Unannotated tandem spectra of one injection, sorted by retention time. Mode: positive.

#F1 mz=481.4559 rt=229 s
127.140 / 5
139.165 / 4
166.147 / 4
199.254 / 5
259.093 / 7
276.240 / 5
305.076 / 5
309.290 / 4
310.078 / 6
328.983 / 5
331.726 / 4
344.691 / 6
359.009 / 6
379.008 / 6
385.007 / 4
393.190 / 4
396.064 / 6
415.984 / 4
421.446 / 6
444.384 / 4
457.960 / 6
481.454 / 100

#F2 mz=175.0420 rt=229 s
90.031 / 34
92.938 / 67
95.933 / 41
107.035 / 43
111.021 / 32
116.975 / 76
121.003 / 35
123.002 / 36
130.936 / 6
139.005 / 100
139.022 / 50
146.150 / 41
151.014 / 40
156.142 / 5
157.025 / 71
157.044 / 41
161.979 / 25
175.045 / 44

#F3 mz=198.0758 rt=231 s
116.980 / 27
117.032 / 29
119.128 / 39
120.072 / 24
121.001 / 23
122.995 / 27
137.118 / 25
138.982 / 13
139.008 / 49
139.016 / 88
140.011 / 30
151.014 / 31
155.045 / 29
157.025 / 100
159.031 / 21
167.018 / 20
173.039 / 25
173.094 / 26
175.048 / 53
177.049 / 24
194.987 / 20
196.175 / 26

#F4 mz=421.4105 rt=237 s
101.108 / 39
128.071 / 36
144.963 / 47
146.121 / 41
175.190 / 34
185.166 / 50
232.982 / 34
274.034 / 34
274.961 / 43
282.096 / 42
284.029 / 34
301.236 / 41
301.270 / 36
306.998 / 44
310.001 / 35
315.018 / 33
323.995 / 34
342.960 / 40
350.998 / 42
378.160 / 46
419.475 / 37
421.412 / 100

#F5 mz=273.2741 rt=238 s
99.018 / 19
100.112 / 14
132.985 / 14
147.157 / 14
153.130 / 22
160.193 / 14
170.158 / 14
180.986 / 14
184.183 / 41
185.192 / 100
186.199 / 17
196.184 / 13
199.007 / 26
200.186 / 19
201.186 / 15
208.085 / 14
216.993 / 23
226.002 / 16
235.046 / 36
236.116 / 15
238.259 / 15
257.274 / 18

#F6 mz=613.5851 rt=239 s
106.088 / 10
181.163 / 8
188.231 / 7
240.152 / 9
282.260 / 14
296.155 / 8
299.190 / 7
341.204 / 7
394.114 / 8
409.297 / 10
414.869 / 10
418.029 / 8
431.017 / 10
433.131 / 10
455.747 / 10
474.068 / 12
499.111 / 7
510.974 / 10
526.966 / 8
545.202 / 8
549.991 / 7
613.586 / 100

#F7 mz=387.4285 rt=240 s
105.108 / 25
138.115 / 29
178.191 / 43
188.141 / 17
189.895 / 14
205.211 / 100
206.218 / 38
206.262 / 15
207.772 / 13
214.010 / 22
223.224 / 27
225.272 / 26
239.006 / 29
264.986 / 16
265.109 / 24
280.991 / 29
330.711 / 37
335.190 / 34
336.926 / 21
346.978 / 17
367.045 / 28
380.269 / 25

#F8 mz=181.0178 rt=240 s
98.006 / 42
98.996 / 34
99.016 / 29
100.970 / 34
103.993 / 43
108.884 / 11
117.014 / 41
123.130 / 100
134.996 / 44
135.149 / 47
137.137 / 40
141.010 / 74
142.014 / 44
145.991 / 54
159.041 / 47
161.161 / 40
162.131 / 54
165.035 / 58
165.161 / 47
168.971 / 40
170.052 / 27
178.127 / 35

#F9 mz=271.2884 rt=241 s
115.097 / 27
122.852 / 29
129.123 / 30
138.994 / 30
149.081 / 26
154.127 / 31
164.106 / 36
171.188 / 33
172.182 / 28
184.183 / 96
185.193 / 100
186.199 / 35
197.200 / 28
198.205 / 72
211.221 / 35
212.223 / 28
226.251 / 65
227.254 / 33
229.220 / 30
242.242 / 30
254.255 / 35
271.290 / 51

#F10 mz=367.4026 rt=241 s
152.112 / 21
156.197 / 30
159.041 / 30
164.984 / 28
185.187 / 100
186.083 / 21
186.167 / 24
188.144 / 24
189.164 / 22
195.170 / 30
195.193 / 23
216.991 / 25
238.984 / 23
248.204 / 34
254.005 / 23
280.204 / 21
289.008 / 24
292.988 / 29
306.980 / 29
332.088 / 29
337.091 / 23
347.320 / 23

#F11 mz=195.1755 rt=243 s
78.075 / 27
87.981 / 10
98.028 / 16
116.153 / 21
116.980 / 17
120.996 / 100
123.088 / 28
123.132 / 32
125.061 / 23
139.006 / 49
149.103 / 21
151.063 / 24
153.027 / 24
156.997 / 40
157.025 / 62
171.006 / 30
175.043 / 38
177.949 / 6
178.063 / 16
188.127 / 29
195.179 / 28

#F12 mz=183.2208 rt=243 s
94.082 / 55
96.980 / 52
97.998 / 65
98.014 / 30
98.998 / 46
101.987 / 100
105.022 / 58
107.004 / 46
116.977 / 74
120.000 / 27
120.998 / 59
125.021 / 54
127.020 / 39
128.005 / 38
134.034 / 59
139.017 / 37
141.003 / 33
145.002 / 41
157.027 / 43
164.931 / 45
173.029 / 51
178.978 / 34

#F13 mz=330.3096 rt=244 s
97.102 / 94
134.068 / 77
135.100 / 82
163.057 / 98
185.185 / 74
210.187 / 66
219.136 / 84
235.734 / 98
248.979 / 100
251.018 / 71
255.263 / 69
260.710 / 74
262.036 / 81
269.267 / 74
276.981 / 66
283.254 / 66
287.268 / 89
289.245 / 71
295.029 / 74
297.248 / 73
307.067 / 79
315.280 / 71

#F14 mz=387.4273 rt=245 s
93.096 / 11
108.009 / 7
167.172 / 9
177.031 / 9
177.153 / 7
178.189 / 29
178.207 / 10
179.191 / 10
205.213 / 100
206.215 / 17
207.222 / 10
209.204 / 8
234.034 / 8
235.178 / 7
241.171 / 8
270.124 / 14
283.988 / 9
308.020 / 7
309.293 / 8
316.242 / 8
317.993 / 8
355.041 / 7

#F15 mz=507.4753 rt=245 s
241.168 / 70
257.216 / 79
272.256 / 64
300.259 / 57
325.304 / 94
363.002 / 65
376.401 / 55
377.004 / 73
378.330 / 52
392.708 / 71
401.698 / 58
410.760 / 56
428.990 / 58
433.707 / 75
435.915 / 68
435.944 / 61
445.127 / 53
459.746 / 61
470.681 / 69
483.467 / 60
488.144 / 56
507.474 / 100

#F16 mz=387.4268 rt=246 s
156.045 / 6
178.192 / 24
179.194 / 8
186.988 / 6
205.076 / 6
205.155 / 5
205.211 / 100
206.215 / 15
207.215 / 6
236.195 / 6
263.059 / 7
264.093 / 5
273.257 / 5
283.717 / 6
294.011 / 7
300.987 / 5
311.046 / 5
317.997 / 6
319.045 / 6
325.211 / 5
343.340 / 5
370.979 / 7

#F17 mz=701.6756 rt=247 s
136.127 / 19
185.163 / 17
401.283 / 17
407.065 / 21
414.310 / 18
422.354 / 19
469.498 / 22
480.714 / 9
543.196 / 23
547.929 / 16
550.911 / 20
555.972 / 12
567.047 / 27
569.852 / 13
569.990 / 15
589.307 / 22
609.938 / 20
625.357 / 13
637.079 / 16
645.952 / 12
652.083 / 18
701.669 / 100

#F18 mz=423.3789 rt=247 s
105.073 / 37
129.156 / 46
155.159 / 33
178.188 / 43
205.212 / 100
205.232 / 29
206.209 / 32
214.165 / 34
221.023 / 43
239.255 / 36
241.170 / 37
303.995 / 39
309.094 / 61
312.976 / 28
317.152 / 31
328.024 / 42
329.005 / 32
330.929 / 32
335.314 / 33
357.031 / 34
405.352 / 30
421.450 / 34

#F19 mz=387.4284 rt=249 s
178.190 / 28
179.193 / 4
205.212 / 100
206.217 / 11

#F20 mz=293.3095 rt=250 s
95.123 / 85
130.099 / 89
142.177 / 89
173.157 / 85
179.066 / 89
180.994 / 81
189.205 / 94
192.955 / 100
194.161 / 100
194.984 / 81
202.227 / 87
204.014 / 87
207.208 / 78
211.209 / 78
214.098 / 83
216.165 / 78
218.762 / 96
226.032 / 83
230.235 / 91
248.203 / 80
257.225 / 91
272.984 / 94

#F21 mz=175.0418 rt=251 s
88.990 / 51
91.018 / 25
92.942 / 27
96.118 / 46
98.008 / 27
98.028 / 48
116.979 / 63
120.986 / 83
121.002 / 31
121.999 / 48
124.055 / 18
139.003 / 100
139.020 / 33
140.007 / 38
153.009 / 37
157.024 / 40
159.161 / 53

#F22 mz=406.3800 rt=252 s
125.146 / 14
166.145 / 14
177.180 / 16
253.228 / 13
274.113 / 20
297.348 / 13
299.125 / 23
299.249 / 15
301.335 / 13
310.057 / 21
319.009 / 14
323.010 / 12
323.361 / 18
343.742 / 14
347.156 / 17
347.305 / 17
354.063 / 15
368.350 / 20
397.341 / 13
403.866 / 13
404.207 / 14
406.376 / 100

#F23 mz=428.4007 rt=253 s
144.135 / 13
183.129 / 14
203.088 / 12
204.253 / 13
226.241 / 13
284.247 / 15
292.028 / 13
295.282 / 14
301.008 / 14
307.242 / 15
326.015 / 14
336.043 / 17
338.723 / 15
341.060 / 12
341.373 / 14
349.021 / 16
350.965 / 12
367.014 / 17
386.360 / 12
387.070 / 12
425.883 / 16
428.402 / 100

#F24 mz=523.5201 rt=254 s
96.081 / 39
250.968 / 24
280.230 / 23
291.022 / 37
311.120 / 36
318.021 / 45
365.274 / 26
367.058 / 41
369.964 / 36
403.263 / 26
415.972 / 36
421.361 / 38
434.869 / 28
439.025 / 34
441.009 / 25
444.271 / 34
448.434 / 27
452.964 / 26
467.125 / 32
468.985 / 35
521.511 / 26
523.515 / 100

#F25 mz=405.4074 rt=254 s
122.153 / 12
137.079 / 21
157.174 / 23
205.053 / 18
237.212 / 18
237.948 / 13
238.963 / 13
243.076 / 19
270.196 / 8
291.355 / 12
294.011 / 11
294.202 / 20
301.253 / 9
312.733 / 19
323.959 / 18
337.336 / 14
339.353 / 13
347.001 / 21
355.296 / 17
371.367 / 19
372.223 / 16
405.409 / 100

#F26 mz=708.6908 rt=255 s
110.114 / 41
125.088 / 39
295.237 / 47
395.363 / 38
406.940 / 37
408.943 / 36
425.397 / 60
449.105 / 39
484.500 / 38
496.070 / 35
523.486 / 46
524.488 / 37
538.493 / 48
557.043 / 37
558.947 / 53
581.591 / 42
609.581 / 70
610.579 / 42
672.663 / 45
690.676 / 71
691.676 / 68
708.688 / 100

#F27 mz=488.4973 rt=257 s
203.105 / 34
241.963 / 33
247.208 / 31
258.123 / 33
288.951 / 36
327.966 / 35
336.967 / 35
339.944 / 43
348.303 / 37
362.161 / 54
369.035 / 54
370.041 / 41
377.332 / 45
398.981 / 36
412.024 / 38
412.994 / 34
429.007 / 31
429.066 / 45
466.024 / 36
470.469 / 60
470.538 / 31
488.494 / 100

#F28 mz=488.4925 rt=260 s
120.127 / 14
133.139 / 18
176.132 / 20
185.185 / 12
197.130 / 15
239.200 / 22
256.227 / 13
258.978 / 16
298.289 / 13
309.108 / 19
325.318 / 16
333.007 / 12
353.011 / 14
369.027 / 13
388.020 / 14
411.220 / 12
417.504 / 18
445.001 / 12
447.048 / 19
464.985 / 13
469.934 / 20
488.498 / 100

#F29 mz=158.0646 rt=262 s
88.984 / 17
105.975 / 24
107.033 / 33
112.051 / 20
116.978 / 31
117.023 / 33
120.011 / 28
120.133 / 36
125.021 / 63
131.137 / 21
134.032 / 100
134.130 / 31
136.076 / 7
143.039 / 36
145.093 / 20
153.012 / 28

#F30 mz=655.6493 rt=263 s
133.136 / 36
171.167 / 38
310.997 / 36
411.002 / 41
431.476 / 47
478.033 / 34
478.970 / 64
479.039 / 44
480.395 / 20
482.999 / 46
494.019 / 16
498.933 / 50
507.071 / 48
509.971 / 11
536.933 / 24
540.953 / 49
553.375 / 37
559.009 / 23
567.597 / 57
628.736 / 52
630.005 / 12
655.645 / 100

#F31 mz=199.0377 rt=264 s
65.030 / 36
99.079 / 31
107.036 / 46
121.000 / 43
134.996 / 35
137.030 / 40
139.015 / 33
141.021 / 47
142.014 / 44
143.012 / 45
149.013 / 57
157.031 / 100
158.033 / 25
159.018 / 74
162.060 / 31
162.968 / 35
165.056 / 41
175.040 / 42
175.850 / 36
177.051 / 78
179.143 / 39
197.024 / 49

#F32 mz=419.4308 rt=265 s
202.173 / 53
210.178 / 43
219.225 / 45
221.133 / 45
230.204 / 43
258.257 / 44
284.979 / 47
289.225 / 37
291.130 / 37
299.235 / 51
303.173 / 58
310.674 / 51
336.076 / 49
337.000 / 42
345.408 / 57
356.930 / 31
363.037 / 32
365.194 / 38
372.004 / 57
375.776 / 34
399.057 / 41
419.430 / 100

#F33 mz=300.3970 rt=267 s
101.100 / 54
113.078 / 52
122.147 / 59
143.143 / 56
148.134 / 55
164.137 / 58
164.987 / 58
181.139 / 59
201.065 / 61
204.017 / 59
204.219 / 66
213.969 / 54
227.272 / 58
235.059 / 66
235.263 / 75
243.728 / 75
251.233 / 55
263.840 / 100
269.209 / 55
275.038 / 69
282.150 / 59
298.018 / 62

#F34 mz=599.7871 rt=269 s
129.154 / 17
141.116 / 19
181.225 / 19
258.241 / 15
308.244 / 21
323.275 / 21
326.163 / 19
426.294 / 22
436.722 / 28
445.488 / 20
457.002 / 21
458.428 / 15
461.985 / 16
474.008 / 25
488.993 / 15
504.462 / 17
523.450 / 17
559.498 / 26
570.498 / 23
572.425 / 17
587.462 / 18
599.788 / 100

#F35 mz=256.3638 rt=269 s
55.919 / 51
98.130 / 29
107.074 / 42
109.023 / 41
134.996 / 34
135.172 / 45
151.119 / 37
158.986 / 33
159.166 / 31
163.024 / 46
185.209 / 50
195.020 / 42
198.224 / 40
198.996 / 100
203.000 / 54
205.195 / 31
211.169 / 34
217.017 / 80
231.017 / 45
235.037 / 36
236.039 / 42
253.051 / 43

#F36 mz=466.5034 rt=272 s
44.937 / 24
147.172 / 40
158.144 / 26
187.228 / 30
198.192 / 33
199.227 / 41
200.228 / 25
209.213 / 46
212.223 / 24
227.232 / 73
227.269 / 28
241.287 / 25
255.277 / 28
295.356 / 42
318.333 / 29
319.368 / 80
320.370 / 41
337.388 / 96
338.388 / 29
372.934 / 29
412.447 / 100
414.453 / 24

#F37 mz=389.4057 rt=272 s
103.081 / 13
114.139 / 11
149.078 / 18
184.073 / 8
197.172 / 8
206.973 / 11
240.992 / 11
263.973 / 8
273.277 / 11
279.272 / 8
282.963 / 9
290.099 / 10
295.333 / 11
311.025 / 8
312.290 / 11
316.175 / 8
319.032 / 11
336.087 / 8
338.027 / 13
342.322 / 11
352.301 / 9
389.404 / 100

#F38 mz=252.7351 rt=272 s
81.933 / 52
98.026 / 31
111.051 / 45
169.051 / 42
181.126 / 38
183.982 / 31
185.006 / 50
187.138 / 41
195.037 / 52
195.095 / 39
196.223 / 40
198.993 / 35
199.013 / 56
204.020 / 35
205.096 / 35
211.039 / 37
212.003 / 31
212.998 / 39
218.012 / 42
219.018 / 34
235.053 / 100
236.052 / 33

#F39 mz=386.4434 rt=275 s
137.116 / 71
194.931 / 59
195.179 / 68
198.126 / 54
198.191 / 71
200.177 / 68
225.972 / 63
241.159 / 75
258.962 / 100
264.986 / 54
265.177 / 75
267.966 / 58
272.228 / 63
274.258 / 53
296.244 / 61
310.008 / 76
311.004 / 68
319.038 / 81
329.327 / 76
329.728 / 92
332.085 / 92
376.347 / 68

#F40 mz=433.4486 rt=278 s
147.157 / 25
154.144 / 34
201.172 / 32
233.076 / 23
236.263 / 26
261.013 / 25
304.975 / 29
313.191 / 30
316.982 / 28
323.290 / 22
341.072 / 26
343.063 / 24
350.186 / 27
351.017 / 29
353.105 / 30
360.708 / 24
371.394 / 29
401.350 / 29
412.986 / 28
415.023 / 22
431.525 / 27
433.455 / 100

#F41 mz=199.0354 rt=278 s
101.999 / 21
121.003 / 22
122.999 / 24
134.996 / 25
135.038 / 20
139.006 / 100
139.074 / 8
141.008 / 25
141.109 / 21
151.007 / 8
152.114 / 32
153.017 / 28
156.997 / 19
157.026 / 41
157.094 / 21
158.066 / 10
159.033 / 85
175.047 / 25
177.053 / 18

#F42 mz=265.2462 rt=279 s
106.110 / 24
116.984 / 38
128.946 / 18
134.994 / 27
139.043 / 26
140.970 / 10
141.055 / 26
158.058 / 24
158.966 / 11
163.151 / 30
163.981 / 36
166.139 / 30
170.171 / 30
173.011 / 25
179.144 / 40
195.958 / 7
200.814 / 7
201.006 / 13
208.953 / 32
227.020 / 30
235.051 / 100
236.994 / 19

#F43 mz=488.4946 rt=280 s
153.152 / 21
158.181 / 16
220.142 / 22
238.274 / 21
267.979 / 15
282.966 / 21
309.297 / 17
321.174 / 25
324.276 / 16
326.346 / 19
335.120 / 15
353.037 / 22
360.032 / 23
413.431 / 22
421.418 / 15
437.396 / 16
444.985 / 15
446.948 / 17
447.053 / 15
470.547 / 16
471.303 / 18
488.497 / 100

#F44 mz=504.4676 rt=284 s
236.234 / 67
239.215 / 42
255.008 / 49
265.207 / 39
267.028 / 45
301.322 / 53
320.141 / 47
346.008 / 64
365.221 / 39
369.050 / 51
369.245 / 100
371.045 / 50
380.242 / 51
382.337 / 46
399.184 / 55
408.963 / 46
412.270 / 38
414.322 / 41
416.009 / 50
433.040 / 54
436.402 / 54
488.496 / 64

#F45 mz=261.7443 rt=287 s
93.103 / 34
121.025 / 38
136.027 / 31
139.046 / 40
147.172 / 27
157.057 / 36
173.011 / 31
184.057 / 49
191.145 / 38
196.990 / 32
197.021 / 40
197.211 / 29
203.247 / 32
205.213 / 29
222.220 / 31
222.740 / 35
223.242 / 28
243.004 / 29
243.302 / 43
243.727 / 100
252.225 / 34
255.056 / 30

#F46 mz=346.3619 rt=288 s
102.094 / 16
116.125 / 18
117.124 / 18
131.134 / 15
143.169 / 20
158.176 / 18
166.931 / 15
174.146 / 37
179.071 / 20
189.106 / 21
190.054 / 19
190.197 / 20
230.231 / 100
231.234 / 24
237.240 / 15
243.725 / 21
252.722 / 22
253.295 / 15
271.719 / 22
286.294 / 21
293.039 / 14
303.049 / 16

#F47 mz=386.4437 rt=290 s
95.122 / 100
97.039 / 33
131.134 / 38
149.190 / 48
173.149 / 35
174.170 / 40
188.016 / 44
189.243 / 40
205.238 / 35
207.262 / 44
209.201 / 38
213.001 / 41
225.171 / 38
245.141 / 35
263.101 / 35
300.259 / 38
300.721 / 51
301.008 / 40
307.026 / 44
308.975 / 34
344.340 / 44
369.406 / 36

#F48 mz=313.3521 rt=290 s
151.132 / 20
172.176 / 19
182.989 / 20
184.185 / 42
185.194 / 21
192.212 / 19
196.178 / 19
198.204 / 50
212.232 / 18
213.228 / 21
220.003 / 20
232.156 / 26
241.227 / 18
250.975 / 18
268.024 / 25
268.316 / 20
268.337 / 23
269.203 / 24
269.312 / 21
279.006 / 18
297.307 / 20
313.351 / 100

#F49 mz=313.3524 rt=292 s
105.037 / 30
123.125 / 31
152.137 / 35
155.065 / 32
181.061 / 40
183.148 / 30
184.188 / 55
185.199 / 30
197.192 / 31
212.194 / 38
212.229 / 51
213.010 / 35
218.006 / 34
218.992 / 40
223.001 / 39
243.725 / 29
253.957 / 34
265.171 / 45
268.324 / 31
272.987 / 41
295.030 / 32
313.355 / 100

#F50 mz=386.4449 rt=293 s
95.121 / 59
109.144 / 48
110.148 / 53
141.157 / 76
144.160 / 73
145.162 / 55
163.212 / 82
175.151 / 44
181.131 / 58
197.158 / 45
198.171 / 51
247.991 / 47
261.743 / 49
272.225 / 45
286.338 / 54
295.699 / 51
312.772 / 52
324.196 / 48
331.030 / 53
338.020 / 47
345.726 / 47
386.447 / 100

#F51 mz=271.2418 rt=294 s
105.110 / 100
119.019 / 50
129.120 / 44
133.158 / 51
157.169 / 40
164.093 / 49
172.195 / 45
175.114 / 45
187.181 / 45
197.158 / 41
197.183 / 63
199.229 / 39
201.133 / 41
212.975 / 46
221.180 / 40
227.155 / 44
227.257 / 44
231.075 / 54
243.722 / 46
245.175 / 43
246.233 / 50
254.224 / 40

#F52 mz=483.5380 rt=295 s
96.124 / 44
109.144 / 41
153.194 / 37
159.151 / 37
159.179 / 52
160.094 / 39
181.016 / 39
225.978 / 39
271.254 / 39
309.382 / 38
315.294 / 39
316.274 / 42
319.276 / 37
319.373 / 93
322.003 / 39
350.745 / 50
358.293 / 42
409.212 / 45
412.447 / 81
413.454 / 100
431.464 / 40
448.470 / 51

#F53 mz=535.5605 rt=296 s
120.129 / 32
183.224 / 25
194.015 / 29
195.209 / 24
221.103 / 22
277.270 / 24
315.139 / 25
355.401 / 27
360.795 / 25
400.040 / 33
400.243 / 27
426.007 / 27
443.516 / 27
454.459 / 32
477.703 / 27
496.322 / 25
499.992 / 28
501.489 / 25
504.538 / 27
504.980 / 29
522.990 / 27
535.554 / 100

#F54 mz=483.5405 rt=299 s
130.891 / 26
153.157 / 40
158.961 / 29
173.199 / 28
189.142 / 34
199.231 / 30
212.206 / 29
223.236 / 30
224.240 / 26
241.193 / 29
263.227 / 27
337.394 / 34
354.149 / 26
356.693 / 29
376.081 / 33
412.449 / 100
413.458 / 26
429.382 / 37
430.464 / 38
432.763 / 28
438.871 / 31
470.472 / 50

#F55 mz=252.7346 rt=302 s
97.106 / 42
107.128 / 50
117.111 / 40
123.125 / 41
130.124 / 54
134.165 / 51
141.043 / 36
186.156 / 55
192.187 / 43
195.193 / 37
204.204 / 44
205.013 / 42
209.017 / 47
209.210 / 63
217.024 / 64
218.015 / 40
227.272 / 52
233.028 / 50
235.045 / 100
237.047 / 41
242.945 / 45
245.016 / 38

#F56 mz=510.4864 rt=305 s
259.988 / 44
264.756 / 49
284.949 / 43
295.309 / 36
328.294 / 36
335.948 / 43
337.837 / 54
371.064 / 39
383.724 / 41
404.223 / 40
407.350 / 42
421.152 / 41
424.455 / 38
425.005 / 53
433.786 / 46
445.434 / 39
456.436 / 40
470.422 / 49
488.417 / 38
508.475 / 38
508.551 / 40
510.486 / 100

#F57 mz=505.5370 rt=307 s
163.831 / 5
183.224 / 3
205.218 / 4
250.275 / 3
271.260 / 3
303.239 / 3
314.298 / 3
315.308 / 3
357.302 / 4
372.830 / 4
392.811 / 4
412.472 / 3
412.897 / 4
420.789 / 4
423.218 / 3
424.939 / 3
441.205 / 3
449.240 / 4
450.418 / 3
486.457 / 5
503.680 / 4
505.537 / 100

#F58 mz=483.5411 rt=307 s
116.101 / 24
139.165 / 17
160.185 / 19
174.967 / 15
199.223 / 21
202.213 / 16
209.215 / 27
213.251 / 23
221.035 / 20
227.185 / 16
227.227 / 17
243.268 / 15
292.018 / 16
319.367 / 17
337.388 / 100
386.270 / 15
391.333 / 18
409.728 / 15
412.447 / 43
463.334 / 17
467.495 / 17
468.447 / 18

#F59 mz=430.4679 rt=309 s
106.980 / 49
156.127 / 54
158.146 / 54
159.180 / 50
198.968 / 54
199.226 / 85
205.210 / 50
209.221 / 54
213.248 / 82
222.200 / 49
223.230 / 48
239.277 / 55
250.275 / 48
256.265 / 48
266.105 / 51
266.310 / 57
319.372 / 100
326.227 / 52
337.391 / 64
340.161 / 57
353.767 / 50
355.064 / 63

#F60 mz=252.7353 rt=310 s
105.109 / 42
114.028 / 44
131.137 / 45
132.050 / 43
133.152 / 46
137.151 / 53
145.083 / 56
159.189 / 53
164.152 / 56
169.046 / 42
170.117 / 56
187.075 / 41
187.206 / 48
190.181 / 50
200.129 / 45
206.192 / 43
216.168 / 41
217.026 / 47
230.732 / 100
235.037 / 75
236.033 / 67
245.166 / 46

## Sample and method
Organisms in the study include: Acropora, Porites
Acquired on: maXis
Transect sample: B
Material: coral or algae tissue disc
Extract: 70% methanol
Method: maXis qTOF positive mode
Setting: Vostok island
Dataset: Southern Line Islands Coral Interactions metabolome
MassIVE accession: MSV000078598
